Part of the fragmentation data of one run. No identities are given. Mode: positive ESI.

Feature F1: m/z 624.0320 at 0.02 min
m/z 622.0275 Th / 100; 540.0049 Th / 12; 477.9870 Th / 5; 558.0127 Th / 4; 393.9695 Th / 3

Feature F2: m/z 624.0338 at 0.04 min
m/z 622.0277 Th / 100; 540.0052 Th / 13; 477.9872 Th / 4; 558.0137 Th / 4; 455.9863 Th / 3; 475.9915 Th / 3

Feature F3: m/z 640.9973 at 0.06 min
m/z 602.0212 Th / 100; 199.8970 Th / 18; 614.0276 Th / 18; 284.1346 Th / 16; 371.9576 Th / 16; 403.4655 Th / 16; 539.9989 Th / 16; 327.1763 Th / 16; 474.8362 Th / 15; 539.0057 Th / 15; 552.1891 Th / 15; 562.0113 Th / 15; 617.9396 Th / 15; 248.9645 Th / 15; 603.0087 Th / 15; 484.3286 Th / 15; 564.0277 Th / 15; 620.9958 Th / 15; 510.2762 Th / 15; 637.9612 Th / 14; 459.9753 Th / 14; 526.1187 Th / 14; 204.9712 Th / 14; 271.9463 Th / 14; 414.9471 Th / 14; 457.9879 Th / 14; 156.8990 Th / 13; 533.9950 Th / 13

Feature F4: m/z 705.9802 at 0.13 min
m/z 644.0130 Th / 100; 705.9824 Th / 57; 622.0381 Th / 28; 602.0199 Th / 22; 645.0081 Th / 22; 603.0013 Th / 15; 539.7501 Th / 14; 685.9769 Th / 13; 443.9993 Th / 12; 595.0472 Th / 12; 414.9594 Th / 11; 536.3708 Th / 11; 676.2358 Th / 11; 703.9908 Th / 11; 643.8676 Th / 11; 583.0075 Th / 11; 659.4694 Th / 11; 209.9475 Th / 11; 570.1082 Th / 11; 472.7916 Th / 10; 538.0129 Th / 10; 352.9389 Th / 10; 608.5561 Th / 10; 574.7174 Th / 10; 657.9808 Th / 10; 496.3241 Th / 10; 591.9248 Th / 10; 687.0799 Th / 10

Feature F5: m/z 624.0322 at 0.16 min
m/z 622.0280 Th / 100; 540.0048 Th / 11; 477.9869 Th / 5; 558.0153 Th / 4

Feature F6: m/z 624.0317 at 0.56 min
m/z 622.0280 Th / 100; 540.0049 Th / 13; 477.9885 Th / 5; 558.0150 Th / 3; 393.9687 Th / 3

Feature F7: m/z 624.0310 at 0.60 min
m/z 622.0283 Th / 100; 540.0048 Th / 13; 477.9877 Th / 4; 558.0144 Th / 4

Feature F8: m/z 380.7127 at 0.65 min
m/z 252.0721 Th / 100; 162.0769 Th / 24; 206.0673 Th / 20; 192.0522 Th / 18; 234.0598 Th / 16; 147.1101 Th / 13; 331.2164 Th / 12; 188.0584 Th / 12; 295.1956 Th / 10; 129.1011 Th / 9; 215.1295 Th / 9; 258.1163 Th / 8; 136.0674 Th / 8; 145.0968 Th / 8; 100.0755 Th / 8; 313.2010 Th / 8; 127.0844 Th / 8; 296.1840 Th / 8; 199.1096 Th / 7; 201.0853 Th / 7; 236.0605 Th / 7; 101.0714 Th / 6; 147.0720 Th / 6; 120.0817 Th / 6; 228.1802 Th / 6; 241.0768 Th / 6; 305.0609 Th / 6; 102.0515 Th / 6

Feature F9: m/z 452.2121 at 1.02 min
m/z 136.0749 Th / 100; 175.1156 Th / 41; 224.1038 Th / 29; 445.7099 Th / 27; 129.1037 Th / 23; 223.1070 Th / 23; 326.1815 Th / 21; 137.0787 Th / 19; 373.2183 Th / 19; 274.7334 Th / 18; 298.0417 Th / 18; 303.2121 Th / 18; 359.2489 Th / 17; 119.0495 Th / 17; 366.6569 Th / 17; 292.9443 Th / 17; 356.1280 Th / 16; 366.1959 Th / 16; 432.2110 Th / 16; 235.1387 Th / 15; 357.1202 Th / 15; 102.0534 Th / 15; 309.0923 Th / 15; 181.0976 Th / 15; 130.0956 Th / 15; 283.1450 Th / 14; 364.9668 Th / 14; 345.2050 Th / 14

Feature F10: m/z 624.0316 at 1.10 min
m/z 622.0285 Th / 100; 540.0041 Th / 11; 558.0150 Th / 4; 477.9889 Th / 4

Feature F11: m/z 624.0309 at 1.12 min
m/z 622.0281 Th / 100; 540.0051 Th / 11; 477.9881 Th / 4; 558.0151 Th / 4; 475.9934 Th / 3

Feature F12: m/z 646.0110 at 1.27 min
m/z 644.0070 Th / 100; 588.2842 Th / 14; 213.0861 Th / 12; 461.1653 Th / 11; 127.1702 Th / 11; 486.0251 Th / 11; 319.9842 Th / 10; 244.1520 Th / 10; 316.9157 Th / 10; 570.3074 Th / 10; 328.1093 Th / 10; 557.7072 Th / 10; 173.0943 Th / 10; 337.0521 Th / 10; 343.2015 Th / 10; 501.7033 Th / 10; 201.1229 Th / 9; 427.1037 Th / 9; 327.2087 Th / 9; 387.4417 Th / 9; 203.1063 Th / 9; 377.1766 Th / 9; 228.1318 Th / 9; 327.1740 Th / 9; 627.7772 Th / 9; 532.8459 Th / 9; 245.0796 Th / 9; 374.1216 Th / 9

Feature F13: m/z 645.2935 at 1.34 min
m/z 645.2979 Th / 100; 213.0881 Th / 99; 129.1022 Th / 56; 185.0845 Th / 54; 249.1624 Th / 53; 579.2158 Th / 44; 500.4383 Th / 43; 327.1260 Th / 41; 307.1046 Th / 39; 531.7441 Th / 39; 196.0551 Th / 38; 597.2922 Th / 38; 183.0721 Th / 37; 326.1646 Th / 37; 176.0896 Th / 37; 579.1440 Th / 37; 414.1692 Th / 36; 456.1759 Th / 36; 588.7648 Th / 35; 522.1185 Th / 34; 622.8175 Th / 34; 631.7597 Th / 34; 167.0794 Th / 34; 216.0986 Th / 34; 225.0791 Th / 34; 354.9121 Th / 34; 518.0609 Th / 34; 442.1598 Th / 33

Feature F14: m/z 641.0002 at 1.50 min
m/z 602.0153 Th / 100; 520.0246 Th / 72; 582.0128 Th / 64; 455.9766 Th / 58; 373.9658 Th / 52; 429.7117 Th / 52; 518.0016 Th / 46; 637.9764 Th / 44; 542.0037 Th / 38; 517.3866 Th / 36; 503.4618 Th / 35; 173.0474 Th / 33; 577.2685 Th / 33; 382.1718 Th / 33; 482.1723 Th / 32; 350.8672 Th / 31; 472.9695 Th / 30; 173.0055 Th / 29; 452.3164 Th / 29; 603.0250 Th / 29; 408.4583 Th / 28; 567.2896 Th / 28; 494.5571 Th / 27; 625.3287 Th / 27; 290.0055 Th / 27; 447.9883 Th / 27; 460.1462 Th / 27; 173.0892 Th / 26

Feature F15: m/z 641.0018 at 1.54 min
m/z 602.0235 Th / 100; 582.0234 Th / 31; 603.0214 Th / 20; 476.0823 Th / 19; 167.1142 Th / 19; 204.0692 Th / 19; 429.8273 Th / 19; 517.8213 Th / 19; 318.9956 Th / 17; 330.0629 Th / 17; 258.9804 Th / 16; 435.9971 Th / 16; 519.0131 Th / 16; 130.0503 Th / 15; 591.2526 Th / 15; 376.9607 Th / 15; 313.2069 Th / 15; 490.0045 Th / 15; 629.7859 Th / 15; 136.0740 Th / 14; 534.2119 Th / 14; 539.0110 Th / 14; 624.0654 Th / 14; 311.9578 Th / 14; 520.5421 Th / 14; 152.0536 Th / 14; 498.0077 Th / 14; 564.6194 Th / 14

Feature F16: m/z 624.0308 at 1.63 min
m/z 622.0277 Th / 100; 540.0037 Th / 14; 477.9885 Th / 5; 558.0162 Th / 4; 475.9931 Th / 4; 393.9692 Th / 3

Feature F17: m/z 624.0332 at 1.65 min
m/z 622.0280 Th / 100; 540.0052 Th / 14; 477.9865 Th / 5; 558.0149 Th / 4; 393.9697 Th / 4; 475.9924 Th / 3; 455.9852 Th / 3

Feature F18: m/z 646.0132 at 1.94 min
m/z 644.0090 Th / 100; 442.2361 Th / 11; 467.3726 Th / 11; 640.8520 Th / 11; 470.0310 Th / 10; 320.1662 Th / 10; 452.0414 Th / 10; 313.2386 Th / 10; 189.0985 Th / 9; 296.1930 Th / 9; 241.1390 Th / 9; 141.1160 Th / 9; 474.3427 Th / 9; 448.1285 Th / 9; 185.1023 Th / 9; 288.0769 Th / 9; 621.0662 Th / 9; 425.1816 Th / 8; 371.8545 Th / 8; 641.2097 Th / 8; 425.1406 Th / 8; 495.4472 Th / 8; 286.1042 Th / 8; 352.9356 Th / 8; 449.7003 Th / 8; 483.1649 Th / 8; 313.2034 Th / 8; 242.1386 Th / 8

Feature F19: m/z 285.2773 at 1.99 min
m/z 120.0796 Th / 100; 136.0738 Th / 48; 147.1129 Th / 15; 129.1013 Th / 14; 119.0506 Th / 10; 103.0552 Th / 10; 177.1030 Th / 9; 249.0935 Th / 9; 97.1066 Th / 9; 231.0269 Th / 9; 143.1148 Th / 9; 160.0233 Th / 8; 130.9984 Th / 8; 196.0441 Th / 8; 118.0689 Th / 8; 180.9585 Th / 8; 239.1097 Th / 8; 123.0522 Th / 8; 218.0849 Th / 8; 121.0806 Th / 8; 164.9626 Th / 8; 174.9111 Th / 8; 130.0185 Th / 8; 142.0703 Th / 7; 279.0486 Th / 7; 110.0683 Th / 7; 153.1257 Th / 7; 165.0419 Th / 7

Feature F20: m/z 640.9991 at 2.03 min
m/z 602.0186 Th / 100; 582.0267 Th / 36; 518.0161 Th / 31; 603.0247 Th / 24; 603.0408 Th / 22; 442.2107 Th / 20; 312.2072 Th / 20; 173.1284 Th / 19; 473.2506 Th / 18; 619.9596 Th / 17; 450.7177 Th / 17; 450.9927 Th / 17; 603.0040 Th / 17; 488.5911 Th / 17; 621.0954 Th / 16; 153.0540 Th / 16; 438.9982 Th / 16; 488.7891 Th / 16; 329.1666 Th / 16; 567.6069 Th / 16; 112.0439 Th / 15; 241.0832 Th / 15; 531.2991 Th / 15; 541.9943 Th / 15; 332.1087 Th / 15; 541.9256 Th / 15; 323.1857 Th / 15; 499.1749 Th / 15

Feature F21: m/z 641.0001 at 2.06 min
m/z 602.0184 Th / 100; 540.0177 Th / 23; 413.9588 Th / 19; 517.9993 Th / 19; 603.0151 Th / 19; 214.0915 Th / 17; 637.9696 Th / 17; 350.7366 Th / 16; 171.0685 Th / 15; 345.9487 Th / 15; 449.9659 Th / 14; 474.4940 Th / 14; 502.4663 Th / 14; 312.1826 Th / 14; 214.9281 Th / 14; 385.2006 Th / 14; 402.1198 Th / 14; 456.9671 Th / 14; 533.6735 Th / 14; 440.4798 Th / 13; 618.7814 Th / 13; 619.9602 Th / 13; 289.9545 Th / 13; 393.9695 Th / 13; 113.0595 Th / 13; 181.1298 Th / 13; 223.1161 Th / 13; 415.1664 Th / 13

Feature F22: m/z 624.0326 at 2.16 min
m/z 622.0281 Th / 100; 540.0038 Th / 13; 477.9886 Th / 5; 558.0152 Th / 4; 475.9915 Th / 3

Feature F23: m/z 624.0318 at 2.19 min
m/z 622.0285 Th / 100; 540.0040 Th / 11; 477.9888 Th / 5; 558.0146 Th / 4; 455.9866 Th / 3

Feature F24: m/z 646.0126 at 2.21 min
m/z 644.0066 Th / 100; 644.3200 Th / 21; 129.0958 Th / 13; 228.1032 Th / 13; 404.0898 Th / 12; 566.7115 Th / 11; 240.0986 Th / 11; 280.1302 Th / 11; 560.5079 Th / 10; 181.1005 Th / 10; 476.1474 Th / 9; 643.7368 Th / 9; 183.1443 Th / 9; 222.8247 Th / 9; 410.9276 Th / 9; 226.1225 Th / 9; 372.2075 Th / 9; 591.2816 Th / 9; 636.1949 Th / 9; 286.1412 Th / 9; 451.1320 Th / 9; 175.1172 Th / 9; 435.8184 Th / 9; 521.0144 Th / 9; 528.8663 Th / 9; 572.4777 Th / 9; 298.1519 Th / 9; 314.1762 Th / 9

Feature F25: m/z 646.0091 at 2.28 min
m/z 644.0082 Th / 100; 644.3270 Th / 18; 602.0049 Th / 10; 601.7950 Th / 9; 415.1865 Th / 9; 554.6954 Th / 9; 396.3972 Th / 8; 414.3596 Th / 8; 545.0015 Th / 8; 646.0134 Th / 8; 518.2195 Th / 8; 197.1211 Th / 8; 343.9156 Th / 8; 320.8357 Th / 7; 358.3812 Th / 7; 484.8501 Th / 7; 530.4370 Th / 7; 555.2896 Th / 7; 558.2386 Th / 7; 582.1268 Th / 7; 299.9861 Th / 7; 459.6554 Th / 7; 586.1673 Th / 7; 603.0845 Th / 7; 231.0419 Th / 7; 241.9677 Th / 7; 283.8901 Th / 7; 405.2360 Th / 7

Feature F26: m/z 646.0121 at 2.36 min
m/z 644.0093 Th / 100; 646.0172 Th / 22; 417.1233 Th / 15; 450.4390 Th / 14; 173.0866 Th / 13; 533.6185 Th / 13; 425.0911 Th / 12; 173.1102 Th / 12; 455.5006 Th / 12; 400.0910 Th / 12; 640.3332 Th / 12; 387.2323 Th / 11; 451.1911 Th / 11; 313.2103 Th / 11; 183.1443 Th / 11; 326.1514 Th / 11; 477.5818 Th / 11; 638.3099 Th / 11; 432.2525 Th / 11; 527.1879 Th / 11; 541.5274 Th / 10; 175.0954 Th / 10; 192.0905 Th / 10; 375.2511 Th / 10; 561.7618 Th / 10; 569.0400 Th / 10; 628.3082 Th / 10; 374.1374 Th / 10

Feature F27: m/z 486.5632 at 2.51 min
m/z 120.0798 Th / 100; 255.1449 Th / 37; 343.2084 Th / 34; 175.1190 Th / 23; 458.2353 Th / 21; 276.1314 Th / 18; 288.0818 Th / 17; 177.1011 Th / 14; 191.1174 Th / 10; 359.1177 Th / 10; 121.0830 Th / 10; 272.1695 Th / 9; 205.0970 Th / 8; 326.1784 Th / 7; 140.0812 Th / 7; 277.1325 Th / 7; 244.0919 Th / 6; 129.0636 Th / 6; 459.2379 Th / 5; 313.1200 Th / 5; 158.0935 Th / 5; 103.0535 Th / 5; 344.2106 Th / 5; 178.1057 Th / 5; 270.1063 Th / 5; 212.1381 Th / 5; 169.0940 Th / 4; 314.0928 Th / 4

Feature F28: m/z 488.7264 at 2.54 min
m/z 120.0799 Th / 100; 255.1451 Th / 35; 343.2077 Th / 26; 175.1180 Th / 21; 458.2334 Th / 20; 177.1013 Th / 18; 121.0820 Th / 17; 272.1714 Th / 15; 276.1336 Th / 10; 359.1220 Th / 9; 191.1167 Th / 9; 205.0959 Th / 9; 173.0563 Th / 8; 288.0802 Th / 8; 212.1376 Th / 8; 459.2392 Th / 7; 129.0661 Th / 7; 140.0812 Th / 7; 256.1417 Th / 7; 344.2079 Th / 6; 230.1488 Th / 5; 231.0592 Th / 5; 244.0928 Th / 4; 219.1113 Th / 4; 277.1392 Th / 4; 101.0700 Th / 3; 326.1819 Th / 3; 441.2101 Th / 3

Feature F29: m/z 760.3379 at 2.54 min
m/z 213.0863 Th / 100; 760.3354 Th / 84; 129.1015 Th / 58; 326.1695 Th / 38; 185.0921 Th / 38; 377.2051 Th / 37; 442.1539 Th / 36; 377.1950 Th / 33; 230.1512 Th / 32; 249.1099 Th / 28; 602.0263 Th / 26; 196.0622 Th / 25; 148.0584 Th / 23; 478.2496 Th / 23; 751.4609 Th / 22; 393.1391 Th / 22; 588.7482 Th / 21; 186.0925 Th / 21; 379.1545 Th / 20; 460.1591 Th / 20; 751.8154 Th / 19; 739.9583 Th / 19; 751.3234 Th / 19; 597.7520 Th / 18; 695.9677 Th / 18; 281.1636 Th / 18; 298.1722 Th / 18; 243.0958 Th / 18

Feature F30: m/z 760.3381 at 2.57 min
m/z 185.0891 Th / 100; 760.3406 Th / 82; 213.0862 Th / 73; 377.1970 Th / 61; 308.1620 Th / 54; 454.2323 Th / 49; 230.1499 Th / 46; 249.1046 Th / 43; 751.8258 Th / 38; 326.1656 Th / 37; 129.1021 Th / 36; 455.2351 Th / 34; 752.3172 Th / 32; 736.3455 Th / 29; 186.0900 Th / 27; 721.9454 Th / 26; 183.1504 Th / 25; 211.1387 Th / 25; 299.1446 Th / 23; 250.1044 Th / 23; 327.1308 Th / 22; 568.2621 Th / 22; 214.0891 Th / 21; 331.1996 Th / 21; 475.1619 Th / 21; 478.2534 Th / 21; 441.1730 Th / 21; 324.1211 Th / 20

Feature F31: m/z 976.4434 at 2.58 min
m/z 976.4410 Th / 100; 343.2061 Th / 26; 568.1951 Th / 12; 115.0831 Th / 12; 826.6992 Th / 11; 843.1053 Th / 11; 458.2244 Th / 11; 653.0391 Th / 11; 535.6938 Th / 10; 550.5633 Th / 10; 973.8806 Th / 10; 934.8477 Th / 10; 504.1362 Th / 10; 621.9737 Th / 10; 705.1588 Th / 10; 863.6510 Th / 10; 493.9684 Th / 9; 611.0284 Th / 9; 709.0644 Th / 9; 255.1426 Th / 9; 756.6473 Th / 9; 792.0052 Th / 9; 624.2590 Th / 9; 678.5723 Th / 9; 487.2288 Th / 9; 508.1479 Th / 9; 345.2051 Th / 9; 459.2295 Th / 8

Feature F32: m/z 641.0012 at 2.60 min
m/z 602.0205 Th / 100; 441.2403 Th / 37; 136.0654 Th / 37; 158.0705 Th / 30; 410.1452 Th / 29; 381.2151 Th / 28; 274.9314 Th / 26; 468.7458 Th / 23; 477.1248 Th / 23; 372.6949 Th / 23; 426.7134 Th / 23; 604.0072 Th / 23; 623.1804 Th / 23; 483.2346 Th / 23; 308.9874 Th / 22; 487.7601 Th / 22; 151.0441 Th / 22; 185.0913 Th / 22; 307.9513 Th / 22; 274.0741 Th / 21; 455.9858 Th / 21; 199.1690 Th / 21; 380.9626 Th / 21; 417.1273 Th / 21; 318.1536 Th / 21; 378.8717 Th / 21; 391.0938 Th / 21; 516.5945 Th / 21

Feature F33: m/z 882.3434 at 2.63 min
m/z 476.1925 Th / 100; 882.3399 Th / 36; 235.1097 Th / 27; 691.2770 Th / 24; 227.0980 Th / 20; 690.2744 Th / 17; 851.5690 Th / 17; 864.3322 Th / 17; 477.2108 Th / 16; 199.1118 Th / 16; 681.2603 Th / 16; 207.1110 Th / 15; 458.1835 Th / 15; 615.2524 Th / 14; 829.9352 Th / 14; 428.6972 Th / 13; 649.2319 Th / 13; 544.1912 Th / 13; 504.2129 Th / 12; 552.0772 Th / 12; 594.2272 Th / 12; 313.1292 Th / 12; 603.3731 Th / 11; 183.1039 Th / 11; 293.1284 Th / 11; 682.1385 Th / 11; 592.2253 Th / 11; 175.0690 Th / 10

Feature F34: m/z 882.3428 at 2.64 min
m/z 476.1956 Th / 100; 882.3409 Th / 84; 477.2005 Th / 57; 199.1077 Th / 28; 227.1030 Th / 27; 458.1877 Th / 27; 228.1056 Th / 26; 649.2644 Th / 24; 207.1116 Th / 23; 371.1521 Th / 22; 486.1964 Th / 22; 407.1524 Th / 21; 301.1474 Th / 21; 648.2428 Th / 20; 504.1968 Th / 18; 505.2120 Th / 16; 138.0521 Th / 16; 235.1021 Th / 16; 777.2833 Th / 16; 543.2096 Th / 15; 300.1585 Th / 14; 459.1915 Th / 14; 690.2742 Th / 14; 864.3333 Th / 13; 261.1144 Th / 13; 779.3143 Th / 13; 337.2021 Th / 13; 361.4130 Th / 13

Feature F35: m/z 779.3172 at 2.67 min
m/z 460.2036 Th / 100; 227.1039 Th / 82; 779.3182 Th / 58; 461.2152 Th / 54; 284.1227 Th / 45; 546.2114 Th / 43; 120.0823 Th / 41; 603.2386 Th / 36; 690.2650 Th / 36; 320.1233 Th / 33; 199.1054 Th / 33; 442.1924 Th / 33; 301.1419 Th / 30; 371.1603 Th / 29; 343.1482 Th / 28; 399.1530 Th / 27; 518.2148 Th / 23; 727.7657 Th / 20; 177.0847 Th / 20; 486.1920 Th / 18; 604.2576 Th / 18; 213.0852 Th / 18; 558.2292 Th / 17; 185.0901 Th / 17; 576.2115 Th / 17; 459.1880 Th / 17; 777.4041 Th / 16; 244.1303 Th / 16

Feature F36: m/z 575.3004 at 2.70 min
m/z 185.1631 Th / 100; 213.1575 Th / 44; 234.1421 Th / 41; 189.0863 Th / 34; 290.0945 Th / 27; 271.1363 Th / 26; 217.0773 Th / 26; 506.1670 Th / 21; 216.1024 Th / 19; 470.1450 Th / 17; 333.2076 Th / 15; 216.1303 Th / 15; 186.1680 Th / 15; 488.1629 Th / 15; 171.1126 Th / 14; 361.1597 Th / 14; 286.0981 Th / 13; 157.0636 Th / 12; 362.1699 Th / 12; 390.1642 Th / 12; 420.1497 Th / 12; 507.1675 Th / 12; 201.1251 Th / 12; 302.1297 Th / 12; 275.1028 Th / 11; 96.0411 Th / 11; 326.1403 Th / 11; 383.1242 Th / 11

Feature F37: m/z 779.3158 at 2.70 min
m/z 460.2024 Th / 100; 779.3137 Th / 100; 227.1002 Th / 89; 284.1228 Th / 46; 690.2695 Th / 43; 320.1245 Th / 41; 199.1062 Th / 40; 213.0887 Th / 39; 603.2383 Th / 33; 575.2346 Th / 29; 120.0818 Th / 29; 547.2207 Th / 28; 691.2778 Th / 27; 371.1543 Th / 23; 102.0574 Th / 19; 363.1767 Th / 19; 228.1081 Th / 18; 462.1932 Th / 18; 121.0797 Th / 18; 461.2020 Th / 18; 442.2104 Th / 18; 302.0889 Th / 17; 363.1502 Th / 17; 673.2838 Th / 16; 762.3099 Th / 16; 353.1423 Th / 16; 373.1708 Th / 16; 525.0510 Th / 15

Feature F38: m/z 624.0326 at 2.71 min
m/z 622.0281 Th / 100; 540.0040 Th / 12; 477.9869 Th / 5; 558.0140 Th / 4

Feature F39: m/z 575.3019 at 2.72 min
m/z 185.1639 Th / 100; 234.1449 Th / 52; 217.0806 Th / 45; 189.0848 Th / 39; 213.1587 Th / 34; 290.0995 Th / 30; 432.2789 Th / 30; 147.1150 Th / 28; 506.1689 Th / 20; 199.0702 Th / 20; 361.1700 Th / 17; 488.1368 Th / 17; 186.1677 Th / 16; 488.1658 Th / 15; 333.2126 Th / 15; 189.1106 Th / 15; 171.0736 Th / 14; 218.0824 Th / 13; 216.1309 Th / 13; 411.2153 Th / 13; 126.0551 Th / 12; 133.0649 Th / 12; 389.1618 Th / 12; 187.1073 Th / 12; 229.1194 Th / 11; 129.1030 Th / 11; 181.0563 Th / 11; 362.1700 Th / 11

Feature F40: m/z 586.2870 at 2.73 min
m/z 110.0702 Th / 100; 155.0921 Th / 51; 266.1239 Th / 50; 586.2841 Th / 40; 130.0853 Th / 33; 257.1595 Th / 32; 258.1418 Th / 30; 147.1140 Th / 29; 249.0958 Th / 29; 553.2475 Th / 27; 520.2521 Th / 27; 422.2164 Th / 23; 161.0738 Th / 21; 129.1005 Th / 18; 486.7224 Th / 17; 203.1214 Th / 17; 258.1722 Th / 17; 248.1138 Th / 16; 323.1526 Th / 15; 297.1491 Th / 15; 186.0897 Th / 14; 221.1069 Th / 14; 288.1074 Th / 14; 240.1288 Th / 14; 509.2608 Th / 14; 423.2030 Th / 14; 220.1166 Th / 13; 191.1180 Th / 13

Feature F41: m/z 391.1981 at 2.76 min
m/z 110.0705 Th / 100; 155.0921 Th / 64; 323.1465 Th / 57; 266.1241 Th / 57; 129.1021 Th / 41; 305.1350 Th / 40; 249.0970 Th / 40; 258.1433 Th / 35; 147.1129 Th / 29; 113.0700 Th / 29; 288.1088 Th / 26; 332.1934 Th / 24; 186.0857 Th / 23; 257.1618 Th / 22; 240.1329 Th / 20; 104.0516 Th / 20; 130.0849 Th / 19; 285.1566 Th / 19; 189.0685 Th / 19; 235.1155 Th / 18; 161.0741 Th / 18; 315.1642 Th / 18; 111.0754 Th / 13; 169.0594 Th / 13; 120.0804 Th / 13; 287.1280 Th / 13; 248.1141 Th / 12; 158.0945 Th / 12

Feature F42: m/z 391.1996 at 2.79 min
m/z 110.0706 Th / 100; 266.1239 Th / 80; 129.1024 Th / 63; 155.0929 Th / 60; 189.0678 Th / 49; 305.1319 Th / 48; 249.0971 Th / 39; 258.1430 Th / 38; 161.0744 Th / 34; 235.1191 Th / 34; 323.1493 Th / 32; 240.1371 Th / 31; 113.0680 Th / 31; 168.0762 Th / 30; 120.0820 Th / 26; 104.0512 Th / 26; 147.1153 Th / 23; 233.1283 Th / 23; 169.0575 Th / 22; 288.1097 Th / 22; 332.1898 Th / 21; 167.0813 Th / 21; 268.1297 Th / 19; 201.1205 Th / 19; 257.1563 Th / 19; 149.0265 Th / 18; 186.0865 Th / 17; 260.1079 Th / 17

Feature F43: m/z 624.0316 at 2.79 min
m/z 622.0284 Th / 100; 540.0052 Th / 12; 477.9881 Th / 5; 558.0163 Th / 4

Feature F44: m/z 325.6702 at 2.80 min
m/z 167.0811 Th / 100; 147.1124 Th / 51; 104.0512 Th / 47; 130.0851 Th / 46; 217.1365 Th / 27; 184.1068 Th / 24; 260.1956 Th / 24; 129.1021 Th / 22; 232.1107 Th / 20; 149.0750 Th / 19; 214.0979 Th / 19; 101.0702 Th / 15; 172.1148 Th / 14; 226.0516 Th / 14; 168.0853 Th / 12; 195.0734 Th / 12; 242.0936 Th / 12; 183.0795 Th / 11; 139.0918 Th / 10; 170.0666 Th / 10; 155.0782 Th / 9; 187.0979 Th / 9; 122.0576 Th / 8; 178.0504 Th / 8; 166.0958 Th / 7; 185.1149 Th / 7; 260.1049 Th / 7; 196.0830 Th / 7

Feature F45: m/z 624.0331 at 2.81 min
m/z 622.0278 Th / 100; 540.0041 Th / 11; 558.0155 Th / 4; 477.9874 Th / 4

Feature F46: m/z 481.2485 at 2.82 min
m/z 173.1266 Th / 100; 242.1525 Th / 35; 175.1176 Th / 27; 328.1216 Th / 25; 241.0780 Th / 24; 195.0746 Th / 23; 372.1770 Th / 19; 201.1259 Th / 17; 271.1720 Th / 16; 259.0979 Th / 15; 128.1069 Th / 15; 370.1276 Th / 15; 141.1037 Th / 15; 253.1364 Th / 14; 186.1253 Th / 14; 187.1070 Th / 14; 318.1443 Th / 14; 129.1010 Th / 14; 116.0697 Th / 14; 242.0824 Th / 14; 101.0654 Th / 13; 456.1803 Th / 13; 208.0957 Th / 13; 258.1115 Th / 13; 158.0877 Th / 13; 226.1139 Th / 12; 227.1039 Th / 12; 112.0850 Th / 12

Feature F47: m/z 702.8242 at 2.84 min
m/z 213.0845 Th / 100; 185.0916 Th / 67; 702.8175 Th / 62; 129.1022 Th / 50; 326.1720 Th / 39; 230.1500 Th / 31; 183.1478 Th / 28; 242.1516 Th / 27; 196.0611 Th / 23; 454.2270 Th / 22; 475.1576 Th / 21; 212.1380 Th / 21; 262.1772 Th / 21; 343.1943 Th / 20; 644.0176 Th / 20; 492.2643 Th / 20; 568.2719 Th / 19; 134.0808 Th / 19; 214.0884 Th / 19; 459.1870 Th / 19; 571.1992 Th / 18; 621.3242 Th / 17; 360.1289 Th / 17; 690.2596 Th / 17; 298.1747 Th / 16; 694.3071 Th / 16; 636.2849 Th / 15; 437.1860 Th / 15

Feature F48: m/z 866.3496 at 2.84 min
m/z 460.2027 Th / 100; 866.3478 Th / 83; 355.1578 Th / 32; 227.1006 Th / 27; 284.1248 Th / 24; 761.3074 Th / 24; 207.1148 Th / 18; 199.1060 Th / 15; 442.1974 Th / 14; 461.2010 Th / 14; 762.3015 Th / 13; 407.1503 Th / 13; 399.1411 Th / 13; 633.2640 Th / 12; 356.1696 Th / 11; 527.2176 Th / 11; 292.1342 Th / 10; 470.1838 Th / 9; 213.0840 Th / 9; 186.0771 Th / 9; 848.3502 Th / 9; 690.2684 Th / 8; 456.1919 Th / 8; 743.2926 Th / 8; 342.1232 Th / 8; 609.3367 Th / 8; 634.2507 Th / 8; 658.1822 Th / 8

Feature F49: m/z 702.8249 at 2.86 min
m/z 213.0857 Th / 100; 185.0909 Th / 83; 129.1014 Th / 76; 702.8203 Th / 71; 230.1481 Th / 70; 475.1545 Th / 39; 454.2281 Th / 39; 457.1458 Th / 35; 262.1725 Th / 33; 198.0891 Th / 32; 212.1347 Th / 31; 196.0565 Th / 30; 242.1505 Th / 30; 459.1885 Th / 29; 183.1492 Th / 29; 225.0917 Th / 29; 214.0896 Th / 28; 363.2208 Th / 27; 245.0735 Th / 27; 195.0745 Th / 27; 644.0022 Th / 25; 588.2818 Th / 25; 327.1733 Th / 25; 511.1356 Th / 24; 685.3207 Th / 24; 443.1724 Th / 24; 126.0516 Th / 23; 326.1625 Th / 23

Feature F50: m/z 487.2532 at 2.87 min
m/z 129.1013 Th / 100; 174.0545 Th / 62; 275.2058 Th / 61; 146.0631 Th / 51; 227.1024 Th / 38; 240.1361 Th / 31; 102.0526 Th / 28; 303.1015 Th / 28; 374.1378 Th / 26; 386.2371 Th / 24; 173.0914 Th / 24; 120.0823 Th / 23; 136.0708 Th / 23; 355.1962 Th / 20; 187.1061 Th / 20; 104.0525 Th / 20; 110.0589 Th / 19; 215.1341 Th / 18; 201.0862 Th / 17; 167.0755 Th / 16; 199.1091 Th / 15; 276.2097 Th / 15; 371.1982 Th / 15; 155.1143 Th / 15; 187.0731 Th / 14; 373.2139 Th / 14; 235.1134 Th / 13; 439.2025 Th / 13

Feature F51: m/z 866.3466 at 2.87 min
m/z 460.2017 Th / 100; 866.3384 Th / 85; 761.3092 Th / 40; 227.1012 Th / 31; 762.3159 Th / 29; 690.2664 Th / 27; 527.1995 Th / 24; 461.2071 Th / 23; 460.2733 Th / 22; 633.2538 Th / 22; 120.0788 Th / 22; 284.1175 Th / 21; 355.1606 Th / 20; 575.2231 Th / 19; 199.1086 Th / 18; 207.1156 Th / 17; 235.1043 Th / 17; 216.1017 Th / 16; 442.1919 Th / 15; 672.2856 Th / 15; 373.1349 Th / 14; 792.8062 Th / 14; 247.1842 Th / 14; 464.4940 Th / 13; 512.2476 Th / 13; 327.1729 Th / 13; 159.0780 Th / 13; 849.7116 Th / 13

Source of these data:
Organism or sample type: Mus musculus
MS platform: maXis
Preparation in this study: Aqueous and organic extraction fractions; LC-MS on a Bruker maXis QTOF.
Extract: aqueous
Dataset: Mouse dataset
Keywords: Mouse
